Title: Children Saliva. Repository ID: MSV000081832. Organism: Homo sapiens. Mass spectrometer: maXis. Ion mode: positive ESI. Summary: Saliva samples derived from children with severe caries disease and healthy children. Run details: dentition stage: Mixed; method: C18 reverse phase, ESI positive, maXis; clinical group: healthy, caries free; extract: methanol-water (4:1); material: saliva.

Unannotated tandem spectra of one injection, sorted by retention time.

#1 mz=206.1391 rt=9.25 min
[206.1377 100 | 188.1270 13]

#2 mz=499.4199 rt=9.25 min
[499.4154 100 | 97.0975 24 | 223.1157 20 | 139.1362 19 | 101.0741 17 | 476.4085 16 | 83.0856 15 | 437.9843 15 | 497.4202 15 | 442.4092 15 | 174.0676 14 | 237.1473 14 | 496.3652 14 | 111.1160 14 | 145.0976 14 | 460.9781 13 | 465.4891 13 | 351.3475 13 | 391.3017 13 | 125.1271 13 | 478.4130 12 | 313.2209 11 | 497.3709 11 | 383.0593 11 | 331.2247 11 | 475.4227 10 | 101.1008 10 | 287.1414 10 | 478.2536 10 | 439.9671 9 | 289.1839 9 | 85.1000 7 | 292.8404 7 | 104.9951 6]

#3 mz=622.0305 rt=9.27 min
[622.0276 100 | 246.9236 8 | 477.9889 7 | 393.9727 7 | 334.9318 7 | 267.9426 7 | 455.9834 6 | 558.0208 5 | 539.9969 5 | 619.4626 5 | 479.0110 4 | 618.6088 4 | 351.9637 4 | 229.9828 4 | 192.1512 4 | 227.9236 3 | 396.9562 3 | 519.9958 3 | 247.9943 3 | 316.3038 3 | 491.4065 3 | 269.9289 3 | 512.2436 3 | 619.5254 3 | 336.9405 3 | 600.4960 3 | 265.1193 3 | 463.3479 2 | 561.3409 2 | 569.3740 2 | 604.4578 2 | 565.3258 2 | 535.3990 2 | 561.4485 2 | 620.4686 1]

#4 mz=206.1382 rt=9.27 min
[206.1415 100 | 188.1225 20 | 162.0853 20 | 165.1118 20 | 170.1195 16 | 166.0959 15 | 80.9470 12 | 95.0590 3]

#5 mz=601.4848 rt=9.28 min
[601.4774 100 | 599.4189 80 | 197.0367 37 | 178.9977 28 | 123.1307 24 | 599.5432 19 | 377.3333 19 | 441.2539 18 | 191.1870 18 | 99.0764 18 | 442.3044 17 | 565.4686 17 | 413.2225 16 | 298.0949 16 | 199.0013 15 | 403.1938 15 | 165.9887 15 | 513.3554 14 | 162.9597 14 | 229.0015 14 | 194.9747 13 | 530.4860 13 | 529.3275 13 | 195.0006 13 | 303.1116 13 | 544.3525 13 | 283.0900 12 | 289.1890 12 | 291.0758 12 | 162.9846 11 | 417.2510 11 | 469.2938 11 | 487.2990 11 | 430.3672 11 | 563.4556 11 | 439.3713 10]

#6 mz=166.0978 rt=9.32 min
[166.0939 100 | 124.1190 18 | 124.0885 15 | 109.1017 15 | 148.0741 10]

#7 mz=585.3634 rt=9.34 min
[585.3584 100 | 313.1792 40 | 345.1566 32 | 312.1684 9 | 346.1540 8 | 415.2456 5 | 263.2003 5 | 314.1818 5 | 379.3915 4 | 295.1706 4 | 347.1465 4 | 296.2673 4 | 238.1979 4 | 112.0395 3 | 583.4780 3 | 123.1151 3 | 239.1286 3 | 528.3694 3 | 324.2794 3 | 232.1059 3 | 349.1473 2 | 583.4028 2 | 331.3263 2 | 247.1209 2 | 502.4471 2 | 401.4103 2 | 529.3815 2 | 139.1452 2 | 514.4341 2 | 547.6981 2 | 296.1693 2 | 527.3661 2 | 457.4713 2 | 471.3024 2 | 453.4113 2 | 541.5761 2]

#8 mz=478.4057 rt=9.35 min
[82.9875 100 | 419.3676 94 | 251.1722 81 | 266.2041 30 | 109.1027 30 | 420.3577 29 | 169.1661 26 | 249.2232 25 | 435.3628 24 | 241.1843 23 | 363.3584 23 | 431.3240 22 | 392.3118 21 | 443.4617 20 | 167.1285 19 | 476.3994 19 | 448.2056 19 | 252.1817 16 | 121.0125 16 | 446.0736 14 | 391.1546 12 | 475.4706 11]

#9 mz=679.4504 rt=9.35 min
[679.4499 100 | 511.2567 65 | 455.1948 28 | 343.0755 28 | 567.3298 25 | 623.3800 18 | 399.1367 17 | 624.3944 14 | 400.1275 12 | 323.0940 9 | 545.4908 9 | 300.0435 8 | 233.0684 8 | 398.2913 8 | 179.1750 8 | 266.9783 7 | 101.0700 7 | 290.1836 7 | 619.5135 7 | 224.0550 7 | 468.2294 7 | 424.1939 6 | 191.1907 6 | 371.1365 6 | 677.5088 6 | 363.1786 6 | 676.4178 6 | 511.5658 5 | 239.0061 5 | 512.2686 5 | 664.5018 5 | 676.5629 5 | 420.8978 5 | 567.4153 5 | 625.3972 4 | 355.0551 4]

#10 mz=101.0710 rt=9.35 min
[101.0714 100 | 83.0602 3]

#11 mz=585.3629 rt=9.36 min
[585.3589 100 | 345.1520 24 | 313.1804 23 | 582.4657 12 | 263.2011 7 | 346.1607 6 | 101.0743 4 | 295.1774 3 | 583.5009 3 | 256.2368 3 | 583.4461 3 | 297.1515 3 | 109.1038 3 | 137.1364 3 | 369.2874 3 | 264.1903 3 | 296.1809 2 | 582.4170 2 | 313.9273 2 | 315.1734 2 | 297.1721 2 | 401.4079 2 | 369.3483 2 | 314.1797 2 | 312.1806 2 | 514.4542 2 | 354.2107 2 | 583.3868 1 | 280.9737 1 | 435.4089 1 | 553.4465 1 | 266.1920 1]

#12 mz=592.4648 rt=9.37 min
[310.3132 100 | 309.3308 47 | 590.5181 42 | 327.3340 36 | 589.5507 30 | 405.2690 28 | 311.3125 22 | 590.5739 22 | 547.4067 18 | 190.0862 17 | 205.1593 17 | 408.2753 15 | 406.2795 14 | 169.1998 14 | 329.1793 13 | 517.4868 11 | 590.4598 10 | 475.4211 10 | 282.2827 9 | 423.4465 9]
